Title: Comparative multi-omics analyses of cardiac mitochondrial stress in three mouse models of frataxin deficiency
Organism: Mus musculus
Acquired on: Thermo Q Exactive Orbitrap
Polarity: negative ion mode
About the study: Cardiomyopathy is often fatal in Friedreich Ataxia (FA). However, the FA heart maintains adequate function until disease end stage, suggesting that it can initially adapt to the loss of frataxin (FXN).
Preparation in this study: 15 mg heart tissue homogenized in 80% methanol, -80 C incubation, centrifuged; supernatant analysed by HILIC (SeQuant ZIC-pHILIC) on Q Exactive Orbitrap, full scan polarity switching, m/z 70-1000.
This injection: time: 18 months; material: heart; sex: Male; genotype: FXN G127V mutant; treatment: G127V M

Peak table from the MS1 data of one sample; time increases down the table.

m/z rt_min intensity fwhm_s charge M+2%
234.002 11.99 3.4e4 19 - -
560.080 11.99 3.2e4 12 - -
425.011 11.99 2.2e4 11 - -
217.119 11.99 2.0e4 9 - -
97.041 11.99 1.6e4 9 - -
419.062 11.99 1.4e4 10 - -
347.038 12.01 1.2e5 11 - -
384.976 12.01 7.1e4 10 - -
271.931 12.01 6.3e4 14 - -
170.946 12.01 3.9e4 6 - -
281.045 12.01 3.2e4 9 - -
296.021 12.01 2.7e4 24 - -
144.045 12.01 1.7e4 55 - -
267.990 12.01 1.6e4 11 - -
404.990 12.01 1.6e4 13 - -
143.054 12.01 1.6e4 6 - -
529.117 12.01 1.5e4 8 - -
366.966 12.03 8.2e4 11 - -
143.108 12.03 5.6e4 357 - -
328.995 12.03 5.0e4 18 - -
268.937 12.03 3.0e4 14 - -
157.014 12.03 2.9e4 19 - -
268.974 12.03 2.8e4 13 - -
260.089 12.03 2.7e4 13 - -
313.018 12.03 2.1e4 15 - -
143.021 12.03 1.5e4 19 - -
312.026 12.05 1.0e5 14 - -
709.029 12.05 8.8e4 10 1 -
268.983 12.05 8.1e4 18 - -
71.014 12.05 6.8e4 42 - -
538.978 12.05 6.4e4 10 - -
595.021 12.05 5.9e4 11 - -
573.039 12.05 5.5e4 10 - -
731.011 12.05 4.8e4 10 - -
334.007 12.05 3.5e4 17 - -
303.048 12.05 3.2e4 8 - -
311.015 12.05 3.0e4 17 - -
326.988 12.05 2.8e4 13 - -
472.062 12.05 2.7e4 11 - -
379.029 12.05 2.5e4 13 - -
85.757 12.05 2.3e4 9 - -
351.006 12.05 2.1e4 8 - -
552.981 12.05 2.0e4 8 - -
447.005 12.05 1.8e4 13 - -
383.015 12.05 1.7e4 13 - -
300.049 12.07 6.7e4 26 - -
423.007 12.07 4.8e4 15 - -
211.001 12.07 4.1e4 20 - -
115.051 12.07 3.9e4 543 - -
475.062 12.07 3.8e4 9 - -
881.041 12.07 3.1e4 6 - -
767.033 12.07 3.0e4 9 - -
459.031 12.07 3.0e4 10 - -
163.061 12.07 1.9e4 46 - -
181.091 12.07 1.6e4 15 - -
171.016 12.09 5.9e4 11 - -
310.994 12.09 3.7e4 11 - -
170.949 12.09 3.6e4 10 - -
390.044 12.09 3.4e4 13 - -
506.021 12.09 3.2e4 11 - -
171.041 12.09 2.9e4 27 - -
233.030 12.09 2.6e4 93 - -
620.126 12.09 1.8e4 9 - -
157.025 12.09 1.8e4 28 - -
197.045 12.09 1.5e4 15 - -
110.044 12.09 1.3e4 23 - -
415.041 12.11 6.6e4 13 - -
148.040 12.11 3.1e4 29 - -
348.059 12.11 1.9e4 9 - -
354.026 12.11 1.9e4 5 - -
191.035 12.11 1.9e4 26 - -
128.074 12.11 1.4e4 17 - -
448.113 12.14 6.4e4 15 - -
157.033 12.14 1.3e4 13 - -
182.013 12.16 5.6e4 14 - -
154.975 12.16 2.7e4 17 - -
216.087 12.16 1.8e4 13 - -
175.051 12.16 1.7e4 27 - -
485.057 12.16 1.7e4 5 - -
337.055 12.16 1.4e4 6 - -
128.018 12.16 1.3e4 9 - -
495.042 12.18 9.7e4 10 - -
554.055 12.18 6.7e4 8 - -
576.038 12.18 4.1e4 6 - -
174.033 12.18 2.5e4 8 - -
131.054 12.18 2.1e4 59 - -
174.048 12.18 2.1e4 14 - -
151.026 12.18 1.6e4 17 - -
185.045 12.18 1.5e4 12 - -
404.024 12.20 9.8e4 9 - -
250.973 12.20 5.5e4 12 - -
313.044 12.20 3.5e4 13 - -
426.006 12.20 3.1e4 9 - -
222.015 12.20 3.1e4 19 - -
440.047 12.20 3.1e4 9 - -
185.057 12.20 1.4e4 18 - -
593.077 12.22 5.2e4 8 - -
615.060 12.22 3.3e4 6 - -
495.101 12.22 2.3e4 12 - -
177.048 12.22 2.3e4 19 - -
192.990 12.22 2.2e4 31 - -
332.075 12.22 1.5e4 6 - -
181.050 12.22 1.2e4 5 - -
120.981 12.24 7.7e4 13 - -
366.067 12.24 3.4e4 13 - -
351.048 12.24 1.9e4 9 - -
250.145 12.24 1.7e4 14 - -
166.054 12.24 1.6e4 31 - -
85.004 12.24 1.5e4 13 - -
145.041 12.24 1.3e4 22 - -
218.030 12.26 1.1e5 56 - -
307.996 12.26 3.6e4 13 - -
632.099 12.26 3.0e4 8 - -
132.982 12.26 2.0e4 51 - -
534.064 12.26 1.8e4 6 - -
373.029 12.26 1.7e4 8 - -
176.936 12.26 1.7e4 10 - -
228.028 12.26 1.5e4 10 - -
289.995 12.26 1.5e4 5 - -
241.217 12.26 1.3e4 10 - -
106.005 12.29 1.0e5 239 - -
443.046 12.29 6.0e4 9 - -
150.001 12.29 4.4e4 51 - -
314.013 12.29 3.8e4 12 - -
102.028 12.29 3.4e4 411 - -
324.032 12.29 3.2e4 16 - -
211.026 12.29 2.8e4 10 - -
391.033 12.29 2.5e4 9 - -
149.989 12.29 2.2e4 17 - -
128.046 12.29 1.5e4 12 - -
129.970 12.29 1.5e4 14 - -
89.002 12.29 1.5e4 13 - -
168.005 12.29 1.4e4 16 - -
85.029 12.31 9.4e4 32 - -
409.043 12.31 3.1e4 18 - -
325.014 12.31 3.0e4 13 - -
128.030 12.31 2.9e4 26 - -
294.083 12.31 2.8e4 13 - -
130.998 12.31 2.3e4 13 - -
292.019 12.31 2.2e4 12 - -
136.892 12.31 2.2e4 14 - -
277.057 12.31 2.0e4 12 - -
637.059 12.31 1.9e4 5 - -
136.991 12.31 1.7e4 19 - -
515.055 12.31 1.6e4 6 - -
191.029 12.31 1.6e4 14 - -
158.127 12.31 1.5e4 21 - -
109.007 12.31 1.5e4 19 - -
329.987 12.31 1.5e4 10 - -
273.038 12.31 1.3e4 10 - -
100.987 12.31 1.1e4 12 - -
613.139 12.33 1.0e5 13 1 -
466.110 12.33 2.0e4 6 - -
197.057 12.33 1.5e4 5 - -
290.945 12.33 1.5e4 8 - -
206.046 12.33 1.2e4 13 - -
253.050 12.35 7.0e4 13 - -
387.117 12.35 4.1e4 15 - -
83.014 12.35 2.7e4 24 - -
454.064 12.35 2.4e4 6 - -
137.003 12.35 2.0e4 56 - -
299.006 12.35 1.8e4 18 - -
165.040 12.37 8.3e4 21 - -
628.055 12.37 3.8e4 9 - -
193.024 12.37 3.5e4 17 - -
261.016 12.37 3.3e4 9 - -
361.018 12.37 3.2e4 10 - -
168.991 12.37 2.7e4 15 - -
453.065 12.37 2.6e4 10 - -
448.004 12.37 2.2e4 6 - -
223.020 12.37 2.1e4 17 - -
112.012 12.37 2.0e4 22 - -
203.067 12.37 1.7e4 17 - -
201.113 12.37 1.4e4 33 - -
130.060 12.37 1.3e4 19 - -
127.076 12.37 1.3e4 16 - -
284.268 12.37 1.2e4 12 - -
558.076 12.39 7.6e4 8 - -
435.054 12.39 4.4e4 12 - -
132.049 12.39 4.1e4 347 - -
186.041 12.39 3.8e4 14 - -
325.030 12.39 2.1e4 9 - -
283.029 12.39 1.7e4 13 - -
249.062 12.39 1.3e4 6 - -
197.045 12.39 1.1e4 17 - -
451.025 12.42 3.2e4 6 - -
774.068 12.42 2.2e4 6 - -
587.081 12.42 2.0e4 6 - -
119.039 12.42 1.9e4 14 - -
169.025 12.42 1.8e4 21 - -
110.001 12.42 1.7e4 56 - -
208.054 12.42 1.7e4 6 - -
148.044 12.42 1.4e4 11 - -
717.068 12.44 5.8e4 6 - -
488.058 12.44 1.8e4 5 - -
539.066 12.46 6.8e4 9 - -
519.053 12.46 6.5e4 9 - -
316.034 12.46 5.4e4 19 - -
557.076 12.46 4.9e4 6 - -
591.074 12.46 3.3e4 8 - -
